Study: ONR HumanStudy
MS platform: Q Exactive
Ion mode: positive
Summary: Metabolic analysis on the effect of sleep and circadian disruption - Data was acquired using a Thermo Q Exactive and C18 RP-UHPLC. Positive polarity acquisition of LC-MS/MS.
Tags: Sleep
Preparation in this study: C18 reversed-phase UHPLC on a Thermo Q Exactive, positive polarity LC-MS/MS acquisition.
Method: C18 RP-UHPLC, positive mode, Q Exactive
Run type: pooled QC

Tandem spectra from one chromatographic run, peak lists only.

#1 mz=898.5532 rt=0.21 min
mz: [68.9739,86.0965,95.0867,100.8606,133.1412,146.9818,184.0734,376.1451,465.0081]
intensity: [0.031,0.501,0.062,0.038,0.035,1.000,0.304,0.037,0.037]

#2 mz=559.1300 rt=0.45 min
mz: [52.9717,154.8689,298.7063,338.4052,559.1299]
intensity: [0.049,0.048,0.052,0.054,1.000]

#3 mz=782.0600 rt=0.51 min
mz: [86.0963,124.9998,146.9816,184.0732,185.0767]
intensity: [0.138,0.038,0.129,1.000,0.041]

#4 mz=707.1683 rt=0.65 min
mz: [73.0290,86.0964,91.0573,125.0014,184.0733,185.0771,186.0797,357.0704,707.1663]
intensity: [0.021,0.114,0.080,0.041,1.000,0.105,0.022,0.023,0.038]

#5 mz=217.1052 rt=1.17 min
mz: [73.0291,87.0449,88.9686,90.9475,128.9508,146.9614,155.0716,158.0830,172.9538,176.9359,176.9718,177.9698,190.9663,193.9508,194.9436,194.9823,195.9429,195.9818,199.9981,200.1282,212.9573,217.1049]
intensity: [0.029,0.065,0.031,0.090,0.219,0.152,0.029,0.073,0.151,0.071,0.664,0.183,0.029,0.086,0.975,0.243,0.143,0.068,0.044,1.000,0.076,0.267]

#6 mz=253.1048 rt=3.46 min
mz: [55.9352,57.0706,81.0705,84.9601,87.0440,109.1018,121.1019,137.0974,169.9343,172.0968,183.9146,186.1141,195.1403,201.9233,203.9414,213.9225,214.9247,226.9580,231.9331,232.9323,236.9377,250.9426]
intensity: [0.112,0.043,0.034,0.036,0.185,0.032,0.039,0.070,0.041,0.304,0.103,0.038,0.037,0.131,0.073,1.000,0.081,0.105,0.225,0.094,0.125,0.076]

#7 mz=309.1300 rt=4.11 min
mz: [53.9617,92.9418,220.9082,230.1350,263.9077,286.9194,309.1295]
intensity: [0.028,0.028,0.034,0.034,0.071,0.441,1.000]

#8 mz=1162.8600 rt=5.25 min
mz: [60.0815,67.0550,86.0964,95.0861,125.0000,146.9818,184.0512,184.0734,185.0771]
intensity: [0.024,0.025,0.255,0.023,0.038,0.249,0.030,1.000,0.074]

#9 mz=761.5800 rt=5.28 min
mz: [60.0811,86.0963,124.9998,184.0732,185.0767,186.0775]
intensity: [0.024,0.106,0.049,1.000,0.189,0.087]

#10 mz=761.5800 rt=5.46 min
mz: [60.0811,86.0963,124.9998,184.0732,185.0767,186.0776]
intensity: [0.027,0.115,0.053,1.000,0.196,0.092]

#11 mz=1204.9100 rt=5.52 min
mz: [71.0734,86.0964,146.9838,184.0732,311.6681,348.9938,428.3091,908.4171,1182.5426]
intensity: [0.057,0.396,0.173,1.000,0.045,0.044,0.047,0.048,0.060]

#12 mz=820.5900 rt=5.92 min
mz: [60.0815,86.0964,125.0000,146.9817,184.0733,185.0768]
intensity: [0.023,0.200,0.045,0.150,1.000,0.042]

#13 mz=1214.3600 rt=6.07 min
mz: [85.8773,86.0964,93.8872,125.0012,146.9817,172.8688,184.0732,343.0053,565.8113,787.9134,894.9371]
intensity: [0.020,0.474,0.025,0.032,0.515,0.026,1.000,0.024,0.027,0.035,0.032]

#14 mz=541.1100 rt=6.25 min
mz: [73.0469,91.0572,93.0541,149.0449,151.0435,167.0552,168.0582,169.0545,241.0963,299.0597,300.0607,301.0581,302.0583,303.0559,304.0625,346.9742,347.9746,348.9708,361.0251,363.0236,419.0322,420.0343]
intensity: [0.121,0.403,0.136,0.164,0.102,0.405,0.185,0.359,0.094,0.242,0.333,1.000,0.621,0.638,0.148,0.107,0.081,0.131,0.079,0.090,0.143,0.091]

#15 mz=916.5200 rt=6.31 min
mz: [50.0220,56.9471,67.0548,86.0964,95.0863,109.1018,146.9819,184.0751,597.4954,598.4982,644.7885,721.4883,780.5601]
intensity: [0.024,0.024,0.044,0.413,0.043,0.046,1.000,0.050,0.146,0.043,0.037,0.045,0.072]

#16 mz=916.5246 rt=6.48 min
mz: [57.0705,67.0546,71.0861,79.8908,81.0704,86.0964,95.0863,101.1320,102.0784,146.9818,147.9870,597.4959,598.5026,780.5642,781.5606]
intensity: [0.029,0.035,0.047,0.021,0.050,0.395,0.049,0.023,0.022,1.000,0.032,0.124,0.029,0.146,0.034]

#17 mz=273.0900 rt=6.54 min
mz: [64.9363,79.8832,99.8708,106.0873,120.8719,121.1534,150.1034,191.9612,199.0865,218.2459,262.0528,266.8634,273.0937]
intensity: [0.025,0.022,0.024,0.032,0.024,0.022,0.026,0.023,0.027,0.031,0.027,0.024,1.000]

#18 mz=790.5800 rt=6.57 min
mz: [57.0706,60.0816,71.0862,73.0470,86.0964,91.0573,124.9998,146.9817,167.0552,184.0505,184.0733,185.0770,186.0779,225.0456,237.0788,285.0134,299.0604,355.0692,356.0768,359.0288]
intensity: [0.040,0.031,0.035,0.053,0.220,0.187,0.050,0.128,0.052,0.035,1.000,0.111,0.058,0.028,0.140,0.052,0.108,0.069,0.029,0.076]

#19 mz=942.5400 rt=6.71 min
mz: [67.0549,86.0963,105.9704,107.9084,121.1020,121.1646,146.9816,184.0754,185.1751,286.8476,620.6285,623.5089,625.5233,634.7686,708.9012,806.5718,816.8195,870.7327,893.1157]
intensity: [0.047,0.394,0.023,0.022,0.026,0.029,1.000,0.110,0.027,0.028,0.030,0.090,0.027,0.031,0.030,0.039,0.031,0.028,0.025]

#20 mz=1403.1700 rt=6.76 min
mz: [56.9947,81.0706,86.0963,95.0860,96.0897,146.9817,355.7564,434.2268,577.5262,597.4942,598.4912,780.5643,784.6024,1127.0336,1146.3898]
intensity: [0.026,0.047,0.537,0.044,0.032,1.000,0.029,0.032,0.037,0.130,0.046,0.132,0.040,0.041,0.046]

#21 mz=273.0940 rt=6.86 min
mz: [53.0311,55.9458,57.9557,87.0444,90.9770,111.9148,117.1147,150.1046,273.0937]
intensity: [0.016,0.015,0.015,0.023,0.026,0.019,0.021,0.036,1.000]

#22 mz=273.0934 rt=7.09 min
mz: [68.9695,75.9693,76.9520,84.9138,87.0445,88.0759,91.9287,161.8984,181.8266,273.0936]
intensity: [0.014,0.018,0.016,0.016,0.022,0.020,0.017,0.016,0.018,1.000]

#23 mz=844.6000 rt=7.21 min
mz: [55.9681,57.0705,71.0859,86.0964,125.0008,142.1051,146.9818,163.0274,184.0734,185.0790,274.1020,317.8455,388.8864,647.1559]
intensity: [0.025,0.049,0.023,0.445,0.042,0.031,0.453,0.030,1.000,0.036,0.029,0.027,0.033,0.034]

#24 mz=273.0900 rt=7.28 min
mz: [87.0448,90.9424,127.0762,155.0874,273.0936]
intensity: [0.031,0.017,0.017,0.016,1.000]

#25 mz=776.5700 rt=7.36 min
mz: [55.0174,81.0701,86.0970,95.0858,103.1310,125.0010,146.9834,152.1098,169.9567,184.0732,185.0789,186.0809,216.0722,224.1259,385.2789,386.2860,493.5622]
intensity: [0.024,0.045,0.188,0.031,0.030,0.036,0.138,0.027,0.027,1.000,0.110,0.041,0.025,0.028,0.061,0.041,0.033]

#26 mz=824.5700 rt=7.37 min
mz: [86.0964,87.1005,125.0006,138.0094,139.9651,146.9818,162.9570,184.0733,185.0795,185.1121,273.8571,549.6996,616.5984]
intensity: [0.282,0.029,0.042,0.020,0.022,0.236,0.086,1.000,0.098,0.028,0.022,0.026,0.026]

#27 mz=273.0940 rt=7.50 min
mz: [78.9988,87.0449,110.9022,119.9991,273.0935]
intensity: [0.021,0.017,0.018,0.017,1.000]

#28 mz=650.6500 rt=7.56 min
mz: [82.0657,184.0745,252.2724,264.2416,264.2679,265.2715,282.2831,283.2843]
intensity: [0.032,0.058,0.086,0.048,1.000,0.203,0.105,0.025]

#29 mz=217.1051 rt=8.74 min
mz: [128.9510,146.9632,155.0727,172.9536,176.9357,176.9743,177.9702,190.9655,193.9476,194.9186,194.9436,194.9855,195.9433,198.1154,200.1281,212.9545,217.1049]
intensity: [0.049,0.036,0.035,0.090,0.046,0.123,0.043,0.041,0.097,0.031,1.000,0.039,0.104,0.039,0.375,0.080,0.185]
